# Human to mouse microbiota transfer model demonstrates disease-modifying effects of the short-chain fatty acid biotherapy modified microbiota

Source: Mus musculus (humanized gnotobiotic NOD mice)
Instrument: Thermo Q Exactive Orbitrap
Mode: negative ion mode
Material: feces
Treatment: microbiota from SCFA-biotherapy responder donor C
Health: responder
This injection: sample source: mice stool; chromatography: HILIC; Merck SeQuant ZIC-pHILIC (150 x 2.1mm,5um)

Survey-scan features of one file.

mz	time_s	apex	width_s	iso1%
125.0064	928	4.1e5	11	-
207.9897	928	3.6e5	16	-
258.0383	929	1.5e6	14	-
244.0458	929	1.1e6	17	-
252.0544	929	6.2e5	30	-
507.1485	929	4.2e5	15	24
286.9777	929	3.6e5	11	-
123.9948	929	2.8e5	17	-
167.9971	929	2.8e5	17	-
122.0247	929	2.8e5	35	-
271.0041	929	2.6e5	14	-
236.0308	929	2.6e5	13	-
307.1513	929	2.5e5	18	-
225.0990	929	2.3e5	14	-
300.0840	930	2.1e6	23	-
304.0704	930	2.0e6	16	-
125.0105	930	1.3e6	17	-
466.1231	930	9.1e5	15	-
166.0144	930	7.4e5	16	-
249.0218	930	7.0e5	14	-
163.9998	930	6.4e5	19	-
274.0558	930	4.4e5	17	-
486.5922	930	3.9e5	19	36
124.0230	930	2.6e5	7	-
149.5381	930	2.5e5	16	-
223.9635	931	6.9e5	16	-
206.9968	931	5.7e5	21	-
337.0936	931	4.7e5	18	-
159.0537	931	3.3e5	14	-
165.0554	931	2.5e5	154	-
208.0285	931	2.3e5	18	-
576.3428	932	6.6e5	19	-
123.9977	932	4.3e5	16	-
356.0987	932	3.8e5	16	-
402.1030	932	3.0e5	22	-
179.9737	933	4.0e5	16	-
203.1036	933	3.8e5	16	-
802.5098	933	2.5e5	20	50
148.0332	933	9.2e5	28	-
272.0770	933	3.6e5	30	-
